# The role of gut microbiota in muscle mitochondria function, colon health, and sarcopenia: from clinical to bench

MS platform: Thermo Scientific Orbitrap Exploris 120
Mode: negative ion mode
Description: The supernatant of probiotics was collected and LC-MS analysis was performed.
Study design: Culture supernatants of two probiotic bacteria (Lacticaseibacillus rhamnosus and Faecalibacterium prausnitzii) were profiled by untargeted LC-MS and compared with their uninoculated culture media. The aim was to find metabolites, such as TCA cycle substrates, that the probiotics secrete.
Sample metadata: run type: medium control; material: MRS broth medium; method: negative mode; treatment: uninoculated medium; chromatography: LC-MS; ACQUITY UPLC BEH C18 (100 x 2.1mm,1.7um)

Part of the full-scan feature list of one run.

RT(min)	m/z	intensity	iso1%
4.83	369.2	3.9e5	-
4.83	692.3	1.2e5	-
4.83	739.2	9.1e4	-
4.83	543.3	8.2e4	-
4.83	823.4	7.0e4	-
4.83	989.4	6.9e4	-
4.83	1141.6	5.2e4	-
4.84	717.3	2.4e5	26
4.84	815.4	1.5e5	-
4.84	92.0	7.3e4	-
4.84	284.3	6.1e4	-
4.86	128.0	2.6e5	-
4.86	669.3	1.0e5	-
4.86	477.2	5.8e4	-
4.86	207.1	5.7e4	-
4.87	177.0	1.8e6	7
4.87	195.1	4.7e5	-
4.87	217.1	4.5e5	10
4.87	641.3	2.1e5	18
4.87	159.0	1.9e5	-
4.87	246.0	1.2e5	-
4.87	250.1	1.1e5	-
4.87	220.1	1.1e5	-
4.87	203.1	1.0e5	-
4.87	913.4	7.8e4	-
4.87	667.4	6.2e4	-
4.88	179.1	1.3e6	-
4.88	161.0	9.6e5	-
4.88	325.2	9.4e5	14
4.88	133.0	6.4e5	-
4.88	543.2	6.3e5	16
4.88	319.1	6.2e5	-
4.88	176.1	5.8e5	-
4.88	154.1	4.7e5	-
4.88	565.2	3.2e5	-
4.88	292.1	3.2e5	-
4.88	309.2	2.8e5	-
4.88	165.0	2.8e5	-
4.88	280.1	2.6e5	-
4.88	227.1	2.5e5	-
4.88	524.2	2.4e5	-
4.88	167.0	2.3e5	-
4.88	641.1	2.3e5	16
4.88	266.1	2.2e5	-
4.88	548.3	2.0e5	-
4.88	202.1	2.0e5	-
4.88	118.1	1.9e5	-
4.88	467.2	1.9e5	-
4.88	739.3	1.4e5	-
4.88	316.1	1.4e5	-
4.88	663.1	1.4e5	-
4.88	104.0	1.4e5	-
4.88	160.1	1.3e5	-
4.88	188.1	1.3e5	-
4.88	278.1	1.3e5	-
4.88	341.2	1.2e5	-
4.88	815.3	1.1e5	-
4.88	224.2	1.0e5	-
4.88	269.2	1.0e5	-
4.88	415.1	9.8e4	-
4.88	837.2	6.0e4	-
4.88	206.1	5.8e4	-
4.88	212.1	5.7e4	-
4.88	243.1	5.4e4	-
4.89	293.1	3.6e5	-
4.89	369.1	1.6e5	35
4.89	313.1	1.5e5	-
4.89	256.2	1.2e5	-
4.89	171.1	9.4e4	-
4.89	233.1	7.8e4	-
4.89	211.1	6.2e4	-
4.89	140.0	5.8e4	-
4.89	189.1	4.7e4	-
4.90	391.0	2.5e5	-
4.90	587.1	7.9e4	-
4.90	406.2	5.9e4	-
4.90	323.1	5.6e4	-
4.90	833.5	5.2e4	-
4.91	293.1	3.8e5	-
4.91	489.0	1.3e5	-
4.91	413.0	8.1e4	-
4.91	685.1	7.3e4	-
4.91	489.2	6.8e4	-
4.91	576.3	4.8e4	-
4.91	138.0	4.5e4	-
4.92	265.1	2.2e5	-
4.92	605.4	6.6e4	-
4.92	149.1	5.5e4	-
4.92	166.1	5.1e4	-
4.92	136.0	5.0e4	-
4.93	467.0	1.5e5	-
4.93	281.2	1.1e5	-
4.93	761.1	5.1e4	-
4.96	161.0	8.2e5	11
4.96	194.9	4.3e5	-
4.96	314.9	1.7e5	-
4.97	511.0	7.7e4	-
4.97	534.3	5.2e4	-
4.98	587.0	7.2e4	-
4.98	386.3	6.3e4	-
